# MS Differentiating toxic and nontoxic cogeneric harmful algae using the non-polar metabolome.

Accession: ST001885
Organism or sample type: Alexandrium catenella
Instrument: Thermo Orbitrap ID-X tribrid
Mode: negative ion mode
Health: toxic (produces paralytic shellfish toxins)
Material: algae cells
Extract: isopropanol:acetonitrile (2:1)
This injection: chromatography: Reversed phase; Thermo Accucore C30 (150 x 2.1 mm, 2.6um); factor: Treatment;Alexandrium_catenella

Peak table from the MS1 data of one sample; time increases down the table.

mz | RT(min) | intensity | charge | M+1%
336.859 | 0.05 | 3.6e5 | - | -
225.897 | 0.11 | 9.3e4 | - | -
349.944 | 0.11 | 8.5e4 | - | -
351.941 | 0.12 | 7.2e4 | - | -
215.869 | 0.13 | 2.0e5 | - | -
205.840 | 0.13 | 1.7e5 | - | -
217.866 | 0.13 | 1.5e5 | - | -
219.846 | 0.13 | 1.3e5 | - | -
257.820 | 0.13 | 9.1e4 | - | -
221.843 | 0.13 | 8.3e4 | - | -
207.837 | 0.14 | 1.8e5 | - | -
341.913 | 0.14 | 7.2e4 | - | -
195.811 | 0.15 | 1.1e5 | - | -
199.805 | 0.17 | 7.3e4 | - | -
212.911 | 0.63 | 1.4e5 | - | -
173.926 | 0.65 | 1.5e5 | - | -
200.859 | 0.65 | 1.1e5 | - | -
212.911 | 0.66 | 1.5e5 | - | -
219.846 | 0.68 | 2.9e5 | - | -
163.897 | 0.68 | 2.5e5 | - | -
221.843 | 0.68 | 1.8e5 | - | -
215.869 | 0.68 | 1.7e5 | - | -
217.866 | 0.68 | 8.1e4 | - | -
349.945 | 0.68 | 7.9e4 | - | -
198.808 | 0.69 | 4.1e5 | - | -
163.840 | 0.69 | 3.7e5 | - | -
209.834 | 0.69 | 3.2e5 | - | -
196.812 | 0.69 | 3.1e5 | - | -
174.840 | 0.69 | 2.6e5 | - | -
154.869 | 0.69 | 2.6e5 | - | -
259.817 | 0.69 | 2.4e5 | - | -
172.842 | 0.69 | 2.2e5 | - | -
297.869 | 0.69 | 2.0e5 | - | -
156.866 | 0.69 | 2.0e5 | - | -
299.866 | 0.69 | 2.0e5 | - | -
164.839 | 0.69 | 1.4e5 | - | -
159.860 | 0.69 | 1.3e5 | - | -
162.842 | 0.69 | 1.3e5 | - | -
231.885 | 0.69 | 9.5e4 | - | -
158.847 | 0.70 | 2.8e5 | - | -
166.833 | 0.70 | 2.0e5 | - | -
168.836 | 0.70 | 1.1e5 | - | -
206.789 | 0.70 | 7.5e4 | - | -
320.888 | 0.71 | 2.2e5 | - | -
168.038 | 0.71 | 1.7e5 | - | -
516.083 | 0.71 | 1.6e5 | - | -
310.070 | 0.72 | 2.7e5 | 1 | 30
233.928 | 0.72 | 1.3e5 | - | -
166.026 | 0.72 | 1.3e5 | - | -
351.104 | 0.72 | 1.1e5 | - | -
196.911 | 0.72 | 8.6e4 | - | -
347.907 | 0.72 | 8.4e4 | - | -
270.893 | 0.72 | 7.6e4 | - | -
296.122 | 0.72 | 7.4e4 | - | -
403.089 | 0.72 | 7.2e4 | - | -
289.949 | 0.73 | 3.2e5 | - | -
322.886 | 0.73 | 3.0e5 | 1 | 33
394.079 | 0.73 | 2.8e5 | - | -
206.908 | 0.73 | 2.2e5 | - | -
167.002 | 0.73 | 1.9e5 | - | -
294.039 | 0.73 | 1.7e5 | - | -
939.642 | 0.73 | 1.5e5 | 1 | 47
217.030 | 0.73 | 1.3e5 | - | -
152.973 | 0.73 | 1.3e5 | - | -
502.857 | 0.73 | 1.2e5 | - | -
173.435 | 0.73 | 1.2e5 | - | -
274.896 | 0.73 | 1.2e5 | - | -
290.957 | 0.73 | 1.2e5 | - | -
243.957 | 0.73 | 1.1e5 | - | -
283.915 | 0.73 | 1.1e5 | - | -
275.960 | 0.73 | 9.6e4 | - | -
161.944 | 0.73 | 9.3e4 | - | -
388.943 | 0.73 | 9.0e4 | - | -
152.944 | 0.73 | 8.5e4 | - | -
482.133 | 0.73 | 8.0e4 | - | -
595.843 | 0.73 | 8.0e4 | - | -
164.986 | 0.73 | 7.1e4 | - | -
320.889 | 0.74 | 4.2e5 | - | -
222.969 | 0.74 | 3.5e5 | 1 | 15
243.099 | 0.74 | 3.2e5 | 1 | 17
380.905 | 0.74 | 3.2e5 | 1 | 32
356.852 | 0.74 | 2.9e5 | 1 | 37
310.860 | 0.74 | 2.6e5 | 1 | 32
271.889 | 0.74 | 2.6e5 | 1 | 20
454.927 | 0.74 | 2.6e5 | 1 | 41
1187.506 | 0.74 | 2.4e5 | 1 | 91
181.017 | 0.74 | 1.9e5 | - | -
233.845 | 0.74 | 1.9e5 | - | -
445.899 | 0.74 | 1.6e5 | - | -
471.835 | 0.74 | 1.6e5 | - | -
346.133 | 0.74 | 1.5e5 | - | -
586.810 | 0.74 | 1.5e5 | - | -
238.835 | 0.74 | 1.4e5 | - | -
410.074 | 0.74 | 1.3e5 | - | -
222.815 | 0.74 | 1.2e5 | - | -
276.954 | 0.74 | 1.2e5 | - | -
159.905 | 0.74 | 1.1e5 | - | -
224.907 | 0.74 | 1.1e5 | - | -
413.105 | 0.74 | 1.1e5 | - | -
201.951 | 0.74 | 1.0e5 | - | -
327.120 | 0.74 | 1.0e5 | - | -
585.231 | 0.74 | 1.0e5 | - | -
400.902 | 0.74 | 9.6e4 | - | -
540.819 | 0.74 | 8.5e4 | - | -
294.953 | 0.74 | 7.7e4 | - | -
286.822 | 0.74 | 7.4e4 | - | -
166.940 | 0.74 | 7.1e4 | - | -
449.082 | 0.74 | 7.1e4 | - | -
437.867 | 0.74 | 7.0e4 | - | -
215.033 | 0.75 | 4.1e5 | - | -
340.946 | 0.75 | 4.0e5 | 1 | 26
358.850 | 0.75 | 3.9e5 | 1 | 34
248.865 | 0.75 | 3.5e5 | - | -
257.897 | 0.75 | 3.4e5 | - | -
493.890 | 0.75 | 2.3e5 | - | -
232.998 | 0.75 | 2.3e5 | - | -
462.802 | 0.75 | 2.0e5 | 1 | 41
434.869 | 0.75 | 1.9e5 | 1 | 39
318.888 | 0.75 | 1.8e5 | - | -
388.876 | 0.75 | 1.8e5 | - | -
237.839 | 0.75 | 1.6e5 | - | -
224.812 | 0.75 | 1.6e5 | - | -
390.873 | 0.75 | 1.5e5 | - | -
208.906 | 0.75 | 1.5e5 | - | -
596.839 | 0.75 | 1.5e5 | 1 | 57
173.436 | 0.75 | 1.4e5 | - | -
348.821 | 0.75 | 1.4e5 | - | -
150.947 | 0.75 | 1.4e5 | - | -
314.854 | 0.75 | 1.3e5 | - | -
380.844 | 0.75 | 1.2e5 | - | -
284.925 | 0.75 | 1.2e5 | - | -
226.809 | 0.75 | 1.2e5 | - | -
587.811 | 0.75 | 1.1e5 | - | -
316.891 | 0.75 | 1.1e5 | - | -
341.088 | 0.75 | 1.0e5 | - | -
276.893 | 0.75 | 1.0e5 | - | -
494.826 | 0.75 | 1.0e5 | - | -
297.871 | 0.75 | 1.0e5 | - | -
346.824 | 0.75 | 9.7e4 | - | -
438.864 | 0.75 | 9.7e4 | - | -
530.790 | 0.75 | 9.7e4 | - | -
460.805 | 0.75 | 9.5e4 | - | -
266.865 | 0.75 | 9.4e4 | - | -
514.884 | 0.75 | 9.4e4 | - | -
408.934 | 0.75 | 9.1e4 | - | -
393.901 | 0.75 | 7.7e4 | - | -
576.782 | 0.75 | 7.7e4 | - | -
430.056 | 0.75 | 7.6e4 | - | -
472.831 | 0.76 | 4.2e5 | 1 | 50
446.896 | 0.76 | 3.7e5 | 1 | 30
269.892 | 0.76 | 3.1e5 | - | -
436.126 | 0.76 | 2.2e5 | - | -
398.905 | 0.76 | 1.7e5 | - | -
560.875 | 0.76 | 1.6e5 | 1 | 41
389.937 | 0.76 | 1.6e5 | - | -
474.036 | 0.76 | 1.5e5 | - | -
504.855 | 0.76 | 1.5e5 | - | -
288.820 | 0.76 | 1.5e5 | - | -
302.828 | 0.76 | 1.4e5 | - | -
214.937 | 0.76 | 1.4e5 | - | -
291.947 | 0.76 | 1.3e5 | - | -
324.883 | 0.76 | 1.3e5 | - | -
378.847 | 0.76 | 1.3e5 | - | -
192.959 | 0.76 | 1.3e5 | - | -
298.849 | 0.76 | 1.2e5 | - | -
350.818 | 0.76 | 1.2e5 | - | -
154.970 | 0.76 | 1.1e5 | - | -
290.950 | 0.76 | 1.1e5 | - | -
492.829 | 0.76 | 1.1e5 | - | -
336.949 | 0.76 | 1.1e5 | - | -
191.922 | 0.76 | 1.1e5 | - | -
290.817 | 0.76 | 1.0e5 | - | -
594.842 | 0.76 | 1.0e5 | - | -
390.934 | 0.76 | 9.9e4 | - | -
296.851 | 0.76 | 9.9e4 | - | -
548.851 | 0.76 | 9.3e4 | - | -
559.879 | 0.76 | 9.2e4 | - | -
589.809 | 0.76 | 8.9e4 | - | -
305.903 | 0.76 | 8.6e4 | - | -
220.932 | 0.76 | 8.4e4 | - | -
585.814 | 0.76 | 8.3e4 | - | -
230.997 | 0.76 | 8.2e4 | - | -
424.840 | 0.76 | 8.1e4 | - | -
568.907 | 0.76 | 8.0e4 | - | -
484.797 | 0.76 | 7.7e4 | - | -
175.969 | 0.76 | 7.7e4 | - | -
382.842 | 0.76 | 7.6e4 | - | -
307.900 | 0.76 | 7.5e4 | - | -
387.081 | 0.76 | 7.5e4 | - | -
300.831 | 0.76 | 7.4e4 | - | -
464.894 | 0.76 | 7.4e4 | - | -
392.870 | 0.76 | 7.2e4 | - | -
500.921 | 0.77 | 4.0e5 | 1 | 52
160.843 | 0.77 | 3.9e5 | - | -
212.940 | 0.77 | 2.4e5 | - | -
470.834 | 0.77 | 2.4e5 | - | -
161.842 | 0.77 | 1.8e5 | - | -
328.917 | 0.77 | 1.5e5 | - | -
494.886 | 0.77 | 1.4e5 | - | -
326.920 | 0.77 | 1.4e5 | - | -
264.868 | 0.77 | 1.2e5 | - | -
452.121 | 0.77 | 1.2e5 | - | -
1253.361 | 0.77 | 1.2e5 | - | -
426.838 | 0.77 | 1.1e5 | - | -
584.813 | 0.77 | 1.1e5 | - | -
512.887 | 0.77 | 1.0e5 | - | -
476.826 | 0.77 | 1.0e5 | - | -
588.808 | 0.77 | 9.9e4 | - | -
321.889 | 0.77 | 9.6e4 | - | -
151.947 | 0.77 | 8.5e4 | - | -
274.961 | 0.77 | 8.3e4 | - | -
315.931 | 0.77 | 7.9e4 | - | -
606.868 | 0.77 | 7.9e4 | - | -
338.946 | 0.77 | 7.5e4 | - | -
184.868 | 0.77 | 7.1e4 | - | -
165.940 | 0.78 | 3.5e5 | - | -
550.848 | 0.78 | 1.4e5 | - | -
558.878 | 0.78 | 1.4e5 | - | -
204.792 | 0.78 | 1.2e5 | - | -
209.949 | 0.78 | 1.2e5 | - | -
167.937 | 0.78 | 1.0e5 | - | -
268.096 | 0.78 | 9.3e4 | - | -
273.887 | 0.78 | 8.8e4 | - | -
265.039 | 0.79 | 9.8e4 | - | -
207.007 | 0.79 | 8.7e4 | - | -
212.057 | 0.79 | 8.4e4 | - | -
502.918 | 0.79 | 2.1e5 | 1 | 43
268.041 | 0.79 | 9.1e4 | - | -
206.790 | 0.79 | 7.9e4 | - | -
266.044 | 0.80 | 2.5e5 | - | -
297.869 | 0.80 | 2.4e5 | - | -
326.065 | 0.80 | 2.3e5 | - | -
258.062 | 0.80 | 1.7e5 | - | -
1197.534 | 0.80 | 1.6e5 | 1 | 62
351.075 | 0.80 | 1.3e5 | - | -
321.038 | 0.80 | 1.2e5 | - | -
301.863 | 0.80 | 1.2e5 | - | -
220.098 | 0.81 | 4.0e5 | - | -
264.052 | 0.81 | 3.6e5 | - | -
295.119 | 0.81 | 3.5e5 | - | -
237.044 | 0.81 | 2.9e5 | - | -
332.150 | 0.81 | 2.8e5 | - | -
299.866 | 0.81 | 2.6e5 | - | -
293.080 | 0.81 | 2.0e5 | - | -
391.153 | 0.81 | 1.9e5 | - | -
482.133 | 0.81 | 1.4e5 | - | -
457.157 | 0.81 | 1.3e5 | - | -
280.047 | 0.81 | 1.1e5 | - | -
949.671 | 0.81 | 1.1e5 | - | -
347.090 | 0.81 | 9.3e4 | - | -
434.195 | 0.81 | 8.3e4 | - | -
263.070 | 0.81 | 8.2e4 | - | -
209.944 | 0.81 | 8.2e4 | - | -
374.221 | 0.81 | 8.2e4 | - | -
341.116 | 0.81 | 7.8e4 | - | -
365.101 | 0.81 | 7.7e4 | - | -
328.062 | 0.81 | 7.5e4 | - | -
467.160 | 0.81 | 7.3e4 | - | -
240.052 | 0.81 | 7.0e4 | - | -
379.116 | 0.82 | 3.8e5 | - | -
173.030 | 0.82 | 3.6e5 | - | -
341.124 | 0.82 | 2.1e5 | - | -
423.143 | 0.82 | 2.1e5 | - | -
351.145 | 0.82 | 1.8e5 | - | -
192.067 | 0.82 | 1.7e5 | - | -
407.112 | 0.82 | 1.5e5 | - | -
375.121 | 0.82 | 1.5e5 | - | -
407.148 | 0.82 | 1.5e5 | - | -
445.163 | 0.82 | 1.5e5 | - | -
343.116 | 0.82 | 1.4e5 | - | -
298.943 | 0.82 | 1.3e5 | - | -
269.044 | 0.82 | 1.3e5 | - | -
164.839 | 0.82 | 1.3e5 | - | -
303.101 | 0.82 | 1.2e5 | - | -
517.186 | 0.82 | 1.1e5 | - | -
307.119 | 0.82 | 1.1e5 | - | -
466.186 | 0.82 | 1.1e5 | - | -
351.121 | 0.82 | 1.1e5 | - | -
451.138 | 0.82 | 9.7e4 | - | -
335.127 | 0.82 | 9.3e4 | - | -
319.132 | 0.82 | 8.7e4 | - | -
276.101 | 0.82 | 8.5e4 | - | -
435.179 | 0.82 | 8.3e4 | - | -
399.122 | 0.82 | 8.1e4 | - | -
321.111 | 0.82 | 8.0e4 | - | -
294.075 | 0.82 | 8.0e4 | - | -
409.164 | 0.82 | 7.8e4 | - | -
371.127 | 0.83 | 3.4e5 | 1 | 22
373.142 | 0.83 | 2.0e5 | - | -
509.154 | 0.83 | 2.0e5 | - | -
307.096 | 0.83 | 1.7e5 | - | -
357.195 | 0.83 | 1.5e5 | - | -
333.111 | 0.83 | 1.4e5 | - | -
425.159 | 0.83 | 1.4e5 | - | -
471.180 | 0.83 | 1.3e5 | - | -
489.191 | 0.83 | 1.2e5 | - | -
525.168 | 0.83 | 1.2e5 | - | -
249.114 | 0.83 | 1.2e5 | - | -
349.142 | 0.83 | 1.1e5 | - | -
377.137 | 0.83 | 1.1e5 | - | -
365.137 | 0.83 | 1.0e5 | - | -
409.127 | 0.83 | 1.0e5 | - | -
261.138 | 0.83 | 9.9e4 | - | -
435.143 | 0.83 | 9.6e4 | - | -
379.153 | 0.83 | 9.4e4 | - | -
519.157 | 0.83 | 9.3e4 | - | -
333.134 | 0.83 | 8.7e4 | - | -
413.174 | 0.83 | 8.0e4 | - | -
239.093 | 0.83 | 7.9e4 | - | -
354.096 | 0.83 | 7.7e4 | - | -
375.139 | 0.83 | 7.6e4 | - | -
441.133 | 0.83 | 7.3e4 | - | -
246.114 | 0.83 | 7.1e4 | - | -
338.125 | 0.83 | 7.1e4 | - | -
163.840 | 0.84 | 4.1e5 | - | -
507.157 | 0.84 | 2.9e5 | - | -
393.132 | 0.84 | 1.9e5 | - | -
415.138 | 0.84 | 1.9e5 | - | -
335.150 | 0.84 | 1.7e5 | - | -
387.158 | 0.84 | 1.6e5 | - | -
716.474 | 0.84 | 1.6e5 | - | -
485.196 | 0.84 | 1.5e5 | - | -
160.983 | 0.84 | 1.3e5 | - | -
406.127 | 0.84 | 1.3e5 | - | -
747.316 | 0.84 | 1.2e5 | - | -
237.114 | 0.84 | 1.2e5 | - | -
393.168 | 0.84 | 1.1e5 | - | -
501.191 | 0.84 | 1.1e5 | - | -
253.109 | 0.84 | 1.1e5 | - | -
355.131 | 0.84 | 1.1e5 | - | -
313.129 | 0.84 | 1.1e5 | - | -
187.098 | 0.84 | 1.0e5 | - | -
463.175 | 0.84 | 1.0e5 | - | -
379.108 | 0.84 | 1.0e5 | - | -
363.145 | 0.84 | 9.8e4 | - | -
361.165 | 0.84 | 9.6e4 | - | -
595.260 | 0.84 | 9.5e4 | - | -
443.148 | 0.84 | 9.4e4 | - | -
405.169 | 0.84 | 9.2e4 | - | -
279.064 | 0.84 | 9.1e4 | - | -
325.085 | 0.84 | 8.9e4 | - | -
391.116 | 0.84 | 8.8e4 | - | -
473.195 | 0.84 | 8.8e4 | - | -
327.100 | 0.84 | 8.7e4 | - | -
292.119 | 0.84 | 8.6e4 | - | -
499.175 | 0.84 | 8.6e4 | - | -
315.100 | 0.84 | 8.3e4 | - | -
449.195 | 0.84 | 8.2e4 | - | -
543.134 | 0.84 | 7.8e4 | - | -
457.164 | 0.84 | 7.5e4 | - | -
533.254 | 0.84 | 7.3e4 | - | -
325.121 | 0.84 | 7.0e4 | - | -
165.022 | 0.85 | 2.1e5 | - | -
483.180 | 0.85 | 1.9e5 | 1 | 30
363.121 | 0.85 | 1.9e5 | 1 | 30
279.124 | 0.85 | 1.8e5 | - | -
419.148 | 0.85 | 1.8e5 | - | -
343.131 | 0.85 | 1.8e5 | - | -
381.132 | 0.85 | 1.6e5 | - | -
381.155 | 0.85 | 1.6e5 | - | -
407.103 | 0.85 | 1.6e5 | - | -
731.321 | 0.85 | 1.5e5 | 1 | 54
370.151 | 0.85 | 1.3e5 | - | -
349.106 | 0.85 | 1.3e5 | - | -
403.117 | 0.85 | 1.2e5 | - | -
339.077 | 0.85 | 1.2e5 | - | -
352.995 | 0.85 | 1.1e5 | - | -
301.085 | 0.85 | 1.1e5 | - | -
187.083 | 0.85 | 1.0e5 | - | -
401.137 | 0.85 | 1.0e5 | - | -
457.133 | 0.85 | 1.0e5 | - | -
251.129 | 0.85 | 9.9e4 | - | -
385.142 | 0.85 | 9.9e4 | - | -
339.144 | 0.85 | 9.9e4 | - | -
447.180 | 0.85 | 9.7e4 | - | -
241.759 | 0.85 | 9.4e4 | - | -
371.171 | 0.85 | 9.1e4 | - | -
321.134 | 0.85 | 8.8e4 | - | -
357.147 | 0.85 | 8.2e4 | - | -
238.072 | 0.85 | 7.9e4 | - | -
220.054 | 0.85 | 7.8e4 | - | -
304.104 | 0.85 | 7.3e4 | - | -
335.114 | 0.85 | 7.2e4 | - | -
411.098 | 0.85 | 7.2e4 | - | -
461.195 | 0.85 | 7.1e4 | - | -
521.154 | 0.85 | 7.1e4 | - | -
451.175 | 0.85 | 7.0e4 | - | -
489.304 | 0.86 | 2.8e5 | 1 | 28
431.148 | 0.86 | 2.6e5 | 1 | 46
209.834 | 0.86 | 2.4e5 | - | -
497.335 | 0.86 | 2.2e5 | - | -
359.150 | 0.86 | 2.0e5 | - | -
157.863 | 0.86 | 2.0e5 | - | -
331.095 | 0.86 | 2.0e5 | - | -
352.140 | 0.86 | 2.0e5 | - | -
227.060 | 0.86 | 2.0e5 | - | -
403.153 | 0.86 | 1.9e5 | - | -
309.135 | 0.86 | 1.9e5 | - | -
353.137 | 0.86 | 1.8e5 | - | -
353.160 | 0.86 | 1.8e5 | - | -
